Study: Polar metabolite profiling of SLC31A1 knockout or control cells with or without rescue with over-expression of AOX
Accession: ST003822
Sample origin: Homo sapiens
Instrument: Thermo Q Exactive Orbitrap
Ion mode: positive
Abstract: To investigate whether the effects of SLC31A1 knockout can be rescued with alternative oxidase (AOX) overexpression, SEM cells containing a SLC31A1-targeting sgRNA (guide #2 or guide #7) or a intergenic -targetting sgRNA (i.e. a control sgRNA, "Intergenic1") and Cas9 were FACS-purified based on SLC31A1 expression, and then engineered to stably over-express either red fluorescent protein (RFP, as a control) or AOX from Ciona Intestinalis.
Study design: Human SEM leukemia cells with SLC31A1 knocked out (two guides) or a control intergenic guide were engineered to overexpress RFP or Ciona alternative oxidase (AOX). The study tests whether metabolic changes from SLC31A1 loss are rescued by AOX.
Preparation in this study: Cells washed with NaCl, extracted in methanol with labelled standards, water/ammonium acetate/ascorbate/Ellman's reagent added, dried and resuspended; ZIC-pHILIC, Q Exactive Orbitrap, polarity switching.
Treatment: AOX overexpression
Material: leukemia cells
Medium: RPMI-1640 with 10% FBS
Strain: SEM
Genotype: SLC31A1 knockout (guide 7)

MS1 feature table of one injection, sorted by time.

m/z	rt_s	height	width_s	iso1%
116.077	427	2.2e5	16	-
116.062	427	2.0e5	9	-
116.060	427	1.4e5	9	-
490.154	427	1.2e5	15	-
116.079	427	1.2e5	22	-
158.092	427	1.1e5	18	-
344.057	427	9.4e4	45	-
139.087	427	7.6e4	13	-
375.101	427	7.2e4	7	-
473.139	427	6.3e4	18	-
492.151	427	5.2e4	9	-
208.075	427	5.0e4	12	-
209.044	428	2.3e5	28	-
480.114	428	8.2e4	25	-
262.961	428	6.3e4	21	-
203.055	428	5.0e4	12	-
241.154	430	3.4e5	21	-
289.072	430	1.9e5	24	-
555.110	430	1.9e5	18	-
183.029	430	1.7e5	30	-
173.044	430	1.1e5	33	-
219.019	430	1.0e5	15	-
116.080	430	9.0e4	18	-
116.082	430	8.7e4	10	-
120.061	430	7.5e4	54	-
151.087	430	6.5e4	37	-
159.186	430	5.6e4	56	-
207.124	430	5.5e4	10	-
197.044	431	3.7e5	22	14
247.166	431	1.5e5	58	-
141.018	431	1.3e5	30	-
533.131	431	1.1e5	15	-
199.060	431	7.5e4	28	-
652.186	431	5.5e4	13	-
347.096	433	3.5e5	73	16
116.038	433	2.7e5	15	-
116.105	433	2.2e5	12	-
130.159	433	2.1e5	76	-
377.087	433	1.2e5	13	-
376.094	433	7.0e4	19	-
365.117	433	6.6e4	19	-
358.367	433	6.0e4	16	-
181.050	433	5.8e4	22	-
420.317	433	5.8e4	181	-
171.040	433	4.5e4	12	-
113.023	434	1.0e5	31	-
233.135	434	7.8e4	13	-
389.030	434	7.8e4	36	-
399.068	434	6.8e4	12	-
147.076	434	5.5e4	12	-
242.158	434	5.4e4	7	-
322.112	434	4.9e4	18	-
190.035	436	3.6e5	70	-
156.075	436	3.5e5	15	-
308.133	436	3.1e5	46	17
367.048	436	2.1e5	33	-
119.049	436	1.9e5	19	-
263.064	436	1.7e5	19	-
383.137	436	1.5e5	49	-
173.081	436	1.4e5	15	-
169.061	436	1.2e5	88	-
155.034	436	1.1e5	28	-
85.028	436	1.1e5	103	-
234.077	436	9.1e4	46	-
301.031	436	8.5e4	33	-
499.066	436	7.0e4	16	-
129.092	436	6.0e4	18	-
428.092	437	3.9e5	22	21
144.138	437	1.0e5	58	-
256.079	437	8.9e4	12	-
118.065	437	8.2e4	21	-
360.139	437	6.0e4	51	-
205.097	437	5.6e4	12	-
191.105	439	3.6e5	13	-
147.044	439	2.1e5	16	-
412.143	439	9.5e4	15	-
194.092	439	5.6e4	7	-
496.147	439	4.9e4	7	-
384.085	439	4.4e4	13	-
257.090	440	1.5e5	18	-
144.096	440	1.2e5	16	-
334.132	440	8.4e4	55	-
445.152	440	8.2e4	10	-
366.051	440	5.8e4	16	-
227.183	440	5.0e4	21	-
197.165	440	4.9e4	15	-
128.071	442	2.9e5	17	-
208.045	442	2.0e5	69	-
786.158	442	1.4e5	13	-
256.107	442	9.1e4	16	-
319.076	442	7.6e4	22	-
120.070	442	6.4e4	14	-
160.097	442	6.3e4	19	-
322.132	442	5.7e4	13	-
153.066	443	2.1e5	22	-
146.081	443	1.6e5	58	-
201.051	443	1.6e5	28	-
123.079	443	8.6e4	21	-
202.180	443	4.9e4	16	-
318.117	445	1.0e5	75	-
144.029	445	6.8e4	27	-
379.085	445	6.7e4	34	-
163.133	445	6.6e4	48	-
369.078	445	6.4e4	28	-
443.092	445	5.2e4	11	-
229.154	446	1.0e5	20	-
322.102	446	8.3e4	33	-
286.055	446	7.2e4	29	-
170.081	446	6.4e4	21	-
313.143	446	4.3e4	21	-
122.081	448	1.4e5	18	-
302.086	448	1.3e5	57	-
215.175	448	7.6e4	12	-
200.103	448	5.9e4	21	-
152.071	448	3.9e4	15	-
233.113	449	2.0e5	40	-
285.071	449	1.9e5	52	-
332.144	449	1.6e5	63	-
380.090	449	9.2e4	49	-
400.097	449	8.4e4	17	-
218.085	449	5.7e4	15	-
203.055	449	4.1e4	9	-
286.139	451	8.1e4	18	-
164.067	451	7.7e4	31	-
215.103	451	7.3e4	28	-
136.062	451	7.1e4	77	-
231.061	451	4.4e4	14	-
261.108	452	1.8e5	58	-
170.129	452	1.6e5	34	-
303.118	452	1.6e5	30	-
345.080	452	1.4e5	89	-
177.160	452	9.1e4	34	-
155.154	452	8.1e4	28	-
512.160	452	6.9e4	28	-
318.079	454	6.7e4	30	-
721.501	454	6.0e4	33	-
273.108	454	5.7e4	30	-
89.071	454	5.3e4	36	-
288.119	454	4.1e4	11	-
236.014	455	1.2e5	30	-
89.034	455	1.2e5	14	-
482.150	455	5.2e4	14	-
385.073	457	1.0e5	40	-
144.102	457	9.1e4	21	-
387.089	457	7.5e4	48	-
246.001	457	5.7e4	27	-
318.128	458	1.7e5	14	-
447.112	458	1.1e5	33	-
297.107	458	4.7e4	17	-
139.087	458	4.6e4	18	-
268.129	458	4.2e4	20	-
455.086	458	4.1e4	14	-
448.118	460	9.9e4	15	-
275.100	460	4.7e4	12	-
367.016	461	1.1e5	9	-
212.055	461	8.2e4	58	-
402.113	461	7.6e4	78	-
157.050	461	5.3e4	16	-
270.118	461	4.7e4	9	-
253.092	461	4.6e4	14	-
175.071	461	4.5e4	15	-
246.097	463	2.8e5	27	-
120.062	463	7.4e4	27	-
413.067	463	6.5e4	26	-
460.202	463	5.4e4	13	-
361.074	463	5.1e4	15	-
443.078	463	5.0e4	14	-
138.091	463	4.6e4	14	-
173.092	464	3.3e5	21	-
391.086	464	2.4e5	24	-
194.117	464	1.5e5	134	-
168.065	464	1.4e5	73	-
168.077	464	1.3e5	22	-
376.094	464	1.3e5	16	-
147.121	464	1.1e5	15	-
292.083	464	1.0e5	16	-
253.111	464	8.3e4	51	-
346.086	464	7.0e4	19	-
256.045	464	5.7e4	7	-
294.054	464	5.2e4	14	-
435.063	466	9.4e4	12	-
510.145	466	7.2e4	21	-
374.106	466	6.0e4	31	-
316.063	467	1.6e5	51	-
307.065	469	1.7e5	66	-
349.086	469	1.7e5	52	-
327.102	469	1.6e5	45	-
199.071	469	1.6e5	34	-
213.124	469	1.3e5	24	-
413.081	469	7.4e4	13	-
172.060	470	2.4e5	82	-
359.038	470	2.3e5	9	-
354.082	470	1.6e5	7	-
434.079	470	1.2e5	12	-
116.066	470	1.0e5	18	-
344.096	470	8.1e4	57	-
121.040	470	8.1e4	9	-
272.088	470	7.6e4	28	-
312.092	470	5.2e4	16	-
459.071	470	4.4e4	9	-
244.129	472	1.3e5	18	-
243.097	472	1.2e5	54	-
528.101	472	1.1e5	22	-
308.097	472	7.4e4	21	-
149.027	473	3.1e5	10	-
326.088	473	1.9e5	10	-
163.071	473	1.8e5	18	-
221.065	473	1.6e5	16	-
178.035	473	1.2e5	48	-
148.097	473	1.2e5	34	-
151.029	473	1.1e5	22	-
412.097	473	8.6e4	9	-
370.133	473	8.3e4	19	-
390.113	473	8.0e4	12	-
362.085	473	7.8e4	6	-
485.124	473	7.5e4	15	-
130.086	473	6.6e4	16	-
314.134	473	6.2e4	48	-
205.082	473	5.8e4	18	-
196.060	475	2.8e5	28	-
331.043	475	2.0e5	12	-
500.105	475	1.8e5	10	-
192.035	475	1.2e5	18	-
333.059	475	1.1e5	10	-
154.044	475	9.0e4	27	-
198.040	475	8.8e4	7	-
250.988	475	8.2e4	48	-
319.004	476	2.9e5	15	-
385.127	476	2.8e5	13	-
160.024	476	2.0e5	45	-
178.123	476	1.1e5	24	-
281.106	476	1.0e5	52	-
502.121	476	1.0e5	10	-
158.081	476	8.7e4	28	-
329.086	476	8.3e4	54	-
496.093	476	8.0e4	9	-
291.118	476	7.9e4	81	-
332.061	476	7.1e4	6	-
96.044	476	6.3e4	12	-
298.093	478	3.5e5	13	-
363.091	478	2.9e5	18	-
205.191	478	1.7e5	70	-
192.038	478	1.6e5	15	-
471.112	478	1.4e5	10	-
247.129	478	1.3e5	16	-
356.107	478	1.3e5	37	-
428.138	478	9.0e4	30	-
297.098	478	8.5e4	12	-
180.087	478	8.1e4	37	-
328.103	478	7.4e4	6	-
178.050	478	6.7e4	7	-
122.070	478	5.6e4	31	-
191.979	479	2.2e5	19	-
112.039	479	1.4e5	36	-
302.052	479	1.0e5	10	-
297.068	479	9.9e4	39	-
554.132	479	8.5e4	19	-
161.165	479	7.2e4	36	-
168.069	479	6.3e4	13	-
340.046	481	3.8e5	9	-
566.133	481	3.5e5	16	31
195.061	481	3.1e5	45	-
258.061	481	3.1e5	57	-
366.114	481	2.9e5	12	-
810.128	481	2.9e5	13	41
173.021	481	2.9e5	10	-
193.047	481	2.4e5	21	-
271.092	481	2.2e5	45	-
336.052	481	2.2e5	9	-
707.070	481	1.8e5	6	-
98.984	481	1.8e5	9	-
246.061	481	1.7e5	89	-
501.053	481	1.6e5	7	-
140.071	481	1.3e5	18	-
285.013	481	1.2e5	7	-
497.060	481	1.2e5	6	-
413.062	481	1.2e5	7	-
287.076	481	1.1e5	13	-
177.043	481	1.1e5	6	-
582.127	481	1.1e5	25	-
363.139	481	7.5e4	52	-
200.017	481	7.1e4	16	-
338.049	482	3.9e5	9	-
719.053	482	3.0e5	9	-
376.133	482	2.7e5	69	-
403.097	482	2.7e5	49	29
359.107	482	2.6e5	36	-
344.089	482	2.4e5	7	-
446.052	482	2.3e5	9	-
218.066	482	1.9e5	33	-
279.070	482	1.9e5	85	-
499.056	482	1.8e5	7	-
602.155	482	1.8e5	19	-
444.055	482	1.7e5	7	-
205.090	482	1.7e5	21	-
227.103	482	1.6e5	30	-
448.049	482	1.6e5	7	-
264.107	482	1.4e5	34	-
342.043	482	1.4e5	6	-
245.113	482	1.3e5	30	-
354.082	482	1.3e5	12	-
488.150	482	1.2e5	34	-
211.071	482	1.1e5	52	-
139.039	482	1.1e5	39	-
274.080	482	1.0e5	12	-
322.112	482	9.1e4	42	-
368.117	482	8.8e4	19	-
290.086	482	8.6e4	48	-
498.108	482	8.0e4	13	-
249.080	482	7.5e4	40	-
383.092	482	7.4e4	12	-
156.048	482	7.4e4	19	-
181.061	482	7.1e4	21	-
185.044	484	2.1e5	28	-
336.072	484	1.7e5	19	-
206.066	484	1.5e5	63	-
334.113	484	1.5e5	36	-
494.150	484	1.3e5	21	-
242.066	484	1.2e5	49	-
484.141	484	1.1e5	12	-
399.087	484	1.1e5	21	-
347.107	484	1.0e5	34	-
544.151	484	9.8e4	7	-
140.034	484	9.1e4	33	-
319.112	484	9.0e4	90	-
330.129	484	8.2e4	57	-
374.106	484	7.6e4	37	-
171.040	484	7.5e4	42	-
358.054	484	7.1e4	12	-
240.050	484	6.8e4	34	-
164.055	485	3.7e5	70	-
304.113	485	2.5e5	31	-
90.055	485	2.4e5	16	-
291.051	485	2.2e5	12	-
191.982	485	1.9e5	16	-
290.098	485	1.4e5	16	-
374.118	485	1.1e5	30	-
192.065	485	1.1e5	22	-
155.034	485	9.6e4	31	-
287.087	485	9.6e4	60	-
194.085	485	9.4e4	88	-
572.143	485	8.7e4	22	-
168.011	485	7.9e4	12	-
318.080	485	7.5e4	37	-
150.055	485	7.0e4	18	-
142.050	487	3.3e5	25	-
160.060	487	2.5e5	34	-
308.078	487	1.9e5	13	-
192.062	487	1.9e5	21	-
147.029	487	1.8e5	12	-
146.045	487	1.7e5	49	-
482.094	487	1.3e5	15	-
273.058	487	1.2e5	19	-
176.055	487	1.2e5	16	-
203.074	487	1.1e5	28	-
127.050	487	1.1e5	40	-
373.074	487	1.1e5	113	-
173.044	487	1.0e5	43	-
335.096	487	9.8e4	46	-
152.071	487	9.3e4	40	-
279.090	487	8.1e4	34	-
96.044	487	7.8e4	28	-
304.066	488	2.3e5	43	-
405.112	488	2.2e5	43	-
305.097	488	2.0e5	49	-
106.086	488	1.9e5	25	-
167.034	488	1.9e5	34	-
214.032	488	1.6e5	27	-
357.139	488	9.7e4	76	-
313.033	488	9.1e4	13	-
192.069	488	8.4e4	18	-
437.119	488	8.2e4	19	-
284.097	488	7.4e4	22	-
272.087	488	6.8e4	18	-
410.081	488	6.3e4	10	-
327.070	488	5.9e4	13	-
216.087	490	3.2e5	24	-
259.092	490	2.9e5	24	-
273.072	490	2.2e5	49	-
379.133	490	2.0e5	31	-
232.043	490	1.8e5	22	-
124.039	490	1.6e5	39	-
375.149	490	1.4e5	49	-
333.080	490	1.4e5	19	-
352.123	490	1.1e5	73	-
158.045	490	1.0e5	45	-
132.102	490	7.5e4	25	-
157.050	490	7.2e4	33	-
406.096	490	7.1e4	18	-
344.057	490	5.5e4	12	-
162.076	491	2.7e5	57	-
214.091	491	1.7e5	49	-
394.144	491	1.6e5	24	-
156.066	491	1.5e5	214	-
126.055	491	1.3e5	76	-
303.068	491	1.3e5	15	-
516.119	491	1.2e5	18	-
329.097	491	1.2e5	19	-
170.045	491	1.1e5	22	-
128.034	491	1.1e5	48	-
